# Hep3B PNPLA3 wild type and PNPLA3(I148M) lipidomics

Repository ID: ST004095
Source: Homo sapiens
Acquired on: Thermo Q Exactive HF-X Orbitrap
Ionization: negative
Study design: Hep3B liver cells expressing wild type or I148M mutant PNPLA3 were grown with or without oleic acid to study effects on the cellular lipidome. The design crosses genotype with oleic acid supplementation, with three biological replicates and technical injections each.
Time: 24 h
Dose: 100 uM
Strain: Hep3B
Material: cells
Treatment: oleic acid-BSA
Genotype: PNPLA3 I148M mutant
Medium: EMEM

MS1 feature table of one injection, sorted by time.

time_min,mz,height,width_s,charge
15.75,1061.637,3.2e5,18,1
15.75,857.773,2.7e5,12,1
15.75,677.545,2.0e5,67,-
15.75,848.652,1.6e5,11,1
15.75,778.638,1.5e5,11,-
15.75,649.514,9.8e4,68,-
15.75,214.419,9.5e4,14,-
15.75,1009.624,9.5e4,16,1
15.75,214.425,7.9e4,17,-
15.75,1130.630,7.7e4,19,-
15.75,757.648,6.6e4,15,-
15.75,1108.634,4.9e4,7,-
15.76,747.616,3.1e5,23,-
15.76,811.582,1.8e5,12,-
15.76,701.585,1.7e5,37,-
15.76,473.283,1.5e5,21,-
15.76,972.659,1.4e5,11,-
15.76,909.690,1.3e5,13,-
15.76,743.596,1.2e5,21,-
15.76,915.636,1.2e5,15,-
15.76,983.841,1.0e5,9,1
15.76,943.711,9.9e4,18,-
15.76,841.627,8.8e4,6,-
15.76,1197.611,7.1e4,15,-
15.76,1585.262,6.8e4,6,1
15.76,723.626,5.7e4,17,-
15.76,214.675,5.2e4,12,-
15.76,312.172,4.8e4,6,-
15.78,1611.278,9.9e4,7,1
15.78,230.931,4.3e4,9,-
15.78,595.325,4.1e4,40,-
15.79,840.574,3.5e5,8,1
15.79,934.578,1.3e5,8,1
15.79,870.668,1.1e5,5,-
15.79,908.563,8.7e4,6,-
15.79,1075.886,8.4e4,11,-
15.79,1051.827,8.4e4,6,-
15.79,294.179,7.1e4,25,-
15.79,582.530,6.8e4,16,-
15.79,500.438,6.7e4,16,-
15.79,218.877,4.5e4,4,-
15.81,214.478,1.3e5,16,-
15.81,676.590,8.9e4,4,-
15.81,928.563,7.5e4,8,-
15.81,211.097,7.0e4,9,-
15.82,681.579,3.2e5,6,1
15.82,738.586,1.6e5,6,-
15.82,750.626,8.7e4,4,-
15.82,1120.776,8.5e4,4,-
15.82,485.419,6.4e4,17,-
15.82,1163.752,6.2e4,24,-
15.82,297.162,5.7e4,35,-
15.82,486.997,5.3e4,50,-
15.82,716.619,4.8e4,8,-
15.82,242.176,4.7e4,32,-
15.84,1399.867,2.3e5,6,1
15.84,691.568,2.2e5,7,1
15.84,1234.765,1.5e5,6,1
15.84,778.562,1.2e5,13,1
15.84,1353.863,1.1e5,4,1
15.84,367.264,1.1e5,7,-
15.84,670.600,9.7e4,5,-
15.84,539.505,7.7e4,73,-
15.84,454.435,7.2e4,18,-
15.84,239.129,4.2e4,20,-
15.85,654.560,3.3e5,6,1
15.85,782.653,2.7e5,5,1
15.85,746.571,2.3e5,7,1
15.85,818.628,2.1e5,15,1
15.85,1409.888,1.3e5,7,1
15.85,773.637,6.0e4,11,-
15.85,872.629,5.7e4,11,-
15.85,742.540,5.6e4,36,-
15.85,900.598,4.6e4,27,-
15.87,870.622,2.7e5,14,-
15.87,1198.805,1.5e5,5,1
15.87,215.129,4.3e4,25,-
15.88,1222.804,1.2e5,7,1
15.88,678.603,8.9e4,6,-
15.88,760.514,4.4e4,24,-
15.90,1189.767,9.0e4,9,1
15.91,871.626,1.5e5,12,-
15.91,916.602,1.5e5,6,1
15.91,929.630,7.3e4,26,-
15.93,699.496,5.3e4,14,-
15.93,744.554,4.7e4,13,-
15.94,1644.336,6.0e4,13,1
15.94,872.565,4.9e4,21,-
15.96,996.614,4.3e4,21,-
15.96,908.564,4.1e4,5,-
15.97,868.644,2.2e5,21,1
15.97,818.592,5.7e4,23,-
15.99,874.630,1.6e5,8,1
15.99,928.626,1.3e5,29,-
15.99,1035.624,1.1e5,20,1
15.99,821.632,8.2e4,19,1
15.99,951.675,5.2e4,7,-
15.99,1097.592,5.0e4,13,-
15.99,969.643,4.7e4,19,-
15.99,791.612,4.3e4,17,-
15.99,845.668,4.1e4,8,-
16.00,961.620,1.3e5,15,1
16.00,640.589,1.2e5,7,1
16.00,816.611,5.8e4,31,-
16.00,812.585,5.4e4,29,-
16.00,945.640,5.2e4,11,1
16.00,983.613,4.2e4,13,-
16.02,710.629,2.7e5,6,1
16.02,708.578,9.2e4,9,1
16.02,954.642,9.0e4,19,1
16.02,917.696,4.9e4,6,-
16.02,314.112,4.8e4,30,-
16.03,778.616,4.1e5,5,1
16.03,967.635,2.8e5,18,1
16.03,894.660,1.7e5,21,1
16.03,1103.610,7.9e4,21,-
16.03,1029.605,6.5e4,18,-
16.03,807.595,4.5e4,21,-
16.03,1237.814,4.2e4,4,-
16.05,831.734,9.1e4,7,-
16.05,786.602,8.0e4,8,-
16.05,846.617,5.2e4,29,-
16.07,835.627,1.4e5,20,1
16.07,826.631,6.5e4,14,-
16.07,674.484,4.5e4,20,-
16.07,387.103,4.5e4,34,-
16.09,1451.860,3.1e5,6,1
16.09,844.607,3.1e5,23,1
16.09,695.595,2.8e5,6,1
16.09,1097.859,6.0e4,25,-
16.09,764.642,4.8e4,5,-
16.10,668.576,2.8e5,6,1
16.10,632.599,2.5e5,6,1
16.10,1004.726,2.3e5,6,1
16.10,1337.866,1.1e5,12,1
16.10,792.583,1.1e5,6,1
16.10,1055.732,6.2e4,12,1
16.10,860.594,6.0e4,24,1
16.10,1373.843,4.8e4,9,1
16.10,1471.364,4.5e4,5,-
16.12,922.661,2.3e5,6,1
16.12,937.675,5.2e4,24,-
16.12,844.652,4.9e4,7,1
16.14,708.615,2.8e5,6,1
16.14,890.589,2.6e5,6,1
16.14,1150.782,9.5e4,6,1
16.14,216.879,7.5e4,36,-
16.14,795.589,6.8e4,38,-
16.15,834.623,2.8e5,22,-
16.15,1264.776,1.4e5,5,1
16.15,662.610,1.2e5,6,1
16.15,958.577,9.3e4,6,-
16.15,657.475,8.5e4,68,-
16.15,808.668,6.6e4,6,-
16.17,660.594,6.4e4,4,-
16.17,728.581,4.8e4,4,-
16.19,752.603,9.1e4,5,1
16.19,1274.795,4.9e4,6,1
16.19,694.598,4.6e4,9,-
16.19,841.579,4.1e4,7,-
16.21,760.609,2.8e5,5,1
16.21,692.620,2.7e5,6,1
16.21,764.603,2.0e5,8,1
16.21,774.593,1.0e5,8,1
16.21,696.616,9.6e4,6,1
16.21,778.639,8.2e4,14,-
16.21,684.615,5.8e4,6,-
16.22,936.672,8.7e4,21,-
16.24,792.615,5.7e4,12,-
16.24,1044.857,4.4e4,27,-
16.24,848.652,4.3e4,27,-
16.27,928.681,1.1e5,11,-
16.27,640.590,5.2e4,6,-
16.28,868.689,1.1e5,6,1
16.28,995.661,8.3e4,15,1
16.30,704.621,2.8e5,6,1
16.30,772.609,1.6e5,4,1
16.30,606.583,6.4e4,9,-
16.30,830.674,6.2e4,5,-
16.31,927.675,2.4e5,15,-
16.31,642.561,8.3e4,8,1
16.31,669.580,6.7e4,10,1
16.31,750.587,5.5e4,7,-
16.31,710.630,4.7e4,4,-
16.31,971.656,4.2e4,19,1
16.33,912.670,7.3e4,38,-
16.33,1123.608,4.1e4,23,-
16.34,1034.737,3.6e5,7,1
16.34,798.659,1.4e5,11,1
16.34,734.593,7.1e4,6,-
16.34,857.580,4.6e4,18,-
16.34,748.616,4.3e4,14,-
16.34,634.579,4.2e4,6,-
16.36,1051.828,9.0e4,6,1
16.36,988.731,4.8e4,7,1
16.36,1102.724,4.7e4,8,1
16.38,850.633,1.6e5,7,1
16.38,983.840,1.3e5,9,1
16.38,666.605,8.9e4,6,-
16.38,1222.823,7.0e4,10,-
16.42,1134.787,3.3e5,5,1
16.42,1170.766,1.5e5,6,1
16.42,812.619,1.3e5,9,-
16.42,1221.820,9.2e4,7,-
16.42,667.552,8.8e4,5,-
16.42,1310.750,5.0e4,5,1
16.42,271.228,4.7e4,47,-
16.42,744.596,4.6e4,26,-
16.43,693.569,3.9e5,5,1
16.43,293.176,3.9e5,9,1
16.43,509.494,3.0e5,117,-
16.43,495.478,2.9e5,88,1
16.43,527.467,2.3e5,10,1
16.43,1316.768,2.2e5,5,1
16.43,555.499,1.7e5,10,1
16.43,481.332,1.7e5,9,1
16.43,499.436,1.6e5,11,1
16.43,482.466,1.5e5,22,1
16.43,831.609,1.2e5,5,-
16.43,583.530,1.1e5,11,-
16.43,236.105,9.3e4,8,-
16.43,1384.754,8.7e4,5,1
16.43,221.154,8.5e4,8,-
16.43,1197.784,8.2e4,5,1
16.43,368.962,8.0e4,51,-
16.43,1264.753,7.8e4,5,1
16.43,239.092,7.7e4,6,-
16.43,710.650,7.7e4,23,-
16.43,611.562,6.4e4,10,-
16.43,513.452,5.7e4,9,-
16.43,277.145,5.6e4,6,-
16.43,248.886,5.6e4,14,-
16.43,299.259,5.1e4,12,-
16.43,362.942,4.9e4,17,-
16.43,541.483,4.7e4,10,-
16.43,1238.751,4.6e4,5,-
16.43,249.150,4.1e4,5,-
16.45,737.577,1.7e5,7,1
16.45,250.964,8.2e4,14,-
16.45,248.945,6.6e4,13,-
16.45,440.419,5.7e4,6,-
16.45,682.593,5.7e4,5,1
16.45,646.615,5.0e4,5,-
16.45,248.891,4.9e4,14,-
16.45,1044.757,4.1e4,6,1
16.47,760.608,3.3e5,5,1
16.47,485.420,5.7e4,10,-
16.47,939.680,5.7e4,14,1
16.48,249.032,5.2e4,18,-
16.48,285.207,4.3e4,46,-
16.50,910.660,2.0e5,6,1
16.50,632.599,1.6e5,5,1
16.50,668.577,1.4e5,6,1
16.50,796.669,5.2e4,7,-
16.50,886.708,4.6e4,20,-
16.51,874.701,1.5e5,6,1
16.51,695.597,9.8e4,5,1
16.53,711.560,6.5e4,5,1
16.53,274.977,4.5e4,17,-
16.57,730.577,2.3e5,8,1
16.57,834.679,2.1e5,19,1
16.57,776.602,6.3e4,6,-
16.57,708.615,5.3e4,5,-
16.57,300.975,4.9e4,20,-
16.59,824.618,2.5e5,6,1
16.59,1165.767,4.1e4,5,1
16.59,678.551,4.1e4,6,-
16.60,786.602,1.3e5,13,1
16.60,781.609,9.1e4,18,-
16.60,736.585,8.0e4,36,-
16.62,824.579,5.9e4,6,-
16.62,221.878,5.5e4,6,-
16.62,314.112,4.1e4,10,-
16.63,624.594,1.8e5,6,1
16.63,796.630,1.3e5,5,-
16.63,831.596,1.1e5,41,-
16.63,848.617,9.5e4,6,-
16.63,1191.782,7.9e4,20,1
16.63,874.656,4.7e4,13,-
16.65,214.476,1.7e5,6,-
16.65,728.642,1.3e5,5,1
16.65,454.435,5.4e4,14,-
16.65,372.902,4.9e4,17,-
16.66,1340.242,3.4e5,4,1
16.66,666.603,2.0e5,6,-
16.66,692.960,1.9e5,5,-
16.66,1330.210,1.5e5,4,1
16.66,687.339,1.4e5,4,-
16.66,697.963,1.4e5,5,-
16.66,214.481,1.1e5,6,-
16.66,760.997,9.0e4,6,-
16.66,766.760,7.8e4,5,-
16.66,760.235,6.9e4,6,-
16.66,754.531,6.3e4,5,-
16.66,203.940,5.7e4,11,-
16.66,302.831,5.3e4,11,-
16.66,265.148,5.1e4,17,-
16.66,728.540,4.8e4,5,-
16.66,430.928,4.1e4,19,-
16.68,778.659,2.8e5,5,1
16.68,692.296,1.6e5,6,-
16.68,972.737,1.4e5,4,1
16.68,1086.729,1.3e5,6,1
16.68,446.906,1.1e5,24,-
16.68,654.605,1.1e5,6,-
16.68,718.616,8.1e4,6,-
16.68,859.632,6.0e4,9,-
16.68,260.916,4.2e4,9,-
16.69,315.254,4.1e4,36,-
16.72,836.618,2.9e5,6,1
16.72,786.660,7.2e4,10,-
16.72,797.650,6.5e4,14,-
16.72,874.595,4.7e4,5,-
16.74,913.663,3.7e5,18,1
16.74,826.679,9.5e4,5,1
16.74,719.587,8.0e4,18,-
16.74,992.907,7.5e4,6,1
16.74,1001.843,7.0e4,4,1
16.75,1059.891,1.0e5,5,1
16.75,940.672,1.0e5,5,1
16.75,732.592,7.1e4,5,-
16.75,975.633,4.1e4,10,-
16.77,785.653,1.4e5,17,-
16.77,981.651,1.2e5,15,1
16.77,723.594,6.9e4,8,-
16.77,770.574,6.4e4,70,1
16.78,1096.857,1.1e5,56,-
16.78,705.576,6.4e4,8,1
16.80,758.608,1.6e5,8,1
16.80,1182.811,1.2e5,5,1
16.80,950.692,6.0e4,6,1
16.80,900.654,5.2e4,10,-
16.80,582.881,4.2e4,53,-
16.81,882.705,4.0e5,6,1
16.81,640.580,8.7e4,4,-
16.81,1049.639,5.9e4,17,-
16.83,752.642,5.6e4,6,-
16.83,312.172,5.0e4,102,-
16.83,1192.786,4.5e4,12,-
16.84,780.582,2.7e5,6,1
16.84,741.652,1.0e5,7,-
16.84,214.479,7.7e4,8,-
16.86,786.626,4.0e5,6,1
16.86,708.608,5.9e4,8,-
16.88,800.618,3.6e5,7,-
16.88,809.639,1.0e5,7,1
16.89,763.604,1.0e5,16,1
16.89,1057.748,7.8e4,11,1
16.91,844.646,4.5e4,24,-
16.92,1083.764,2.5e5,10,1
16.92,894.621,2.2e5,6,1
16.92,962.608,6.7e4,6,1
16.92,782.612,6.3e4,26,1
16.92,824.619,5.7e4,6,-
16.92,1097.860,4.0e4,29,-
16.94,1194.810,1.6e5,7,1
16.95,748.608,2.6e5,5,1
16.95,680.620,2.4e5,5,1
16.95,762.601,1.8e5,14,-
16.95,706.636,1.4e5,5,1
16.95,677.545,1.1e5,69,-
16.95,774.624,1.0e5,6,1
16.95,796.629,6.2e4,7,-
16.97,769.570,1.2e5,132,-
16.97,778.639,5.7e4,17,-
17.00,747.616,1.8e5,57,-
17.01,874.634,4.2e5,6,1
17.01,275.076,4.4e4,68,-
17.03,810.683,3.2e5,6,1
17.03,873.678,1.6e5,6,1
17.03,848.656,1.4e5,5,1
17.03,1095.853,1.3e5,56,-
17.03,992.664,1.2e5,5,1
17.03,781.608,8.9e4,33,-
17.04,970.668,4.9e4,4,-
17.06,766.618,1.6e5,5,1
17.06,774.601,1.4e5,6,1
17.06,771.640,9.9e4,7,1
17.06,214.476,7.9e4,20,-
17.07,806.598,4.2e5,7,1
17.07,698.631,1.1e5,6,-
17.07,778.611,1.0e5,6,1
17.07,1411.903,1.0e5,6,1
17.07,214.479,8.3e4,11,-
17.07,1059.764,5.9e4,13,1
17.07,1007.897,4.9e4,48,-
17.07,1044.857,4.2e4,34,-
17.07,1021.683,4.1e4,15,-
17.09,953.695,1.0e5,16,1
17.09,920.676,8.2e4,18,-
17.09,778.653,6.2e4,5,-
17.09,678.548,5.6e4,34,-
17.09,728.540,5.2e4,5,-
17.09,825.686,4.3e4,8,-
17.10,520.910,1.4e5,33,-
17.10,936.593,7.0e4,6,-
17.10,666.511,6.1e4,36,-
17.10,721.587,4.7e4,23,-
17.12,868.605,1.4e5,6,1
17.12,300.097,1.3e5,110,-
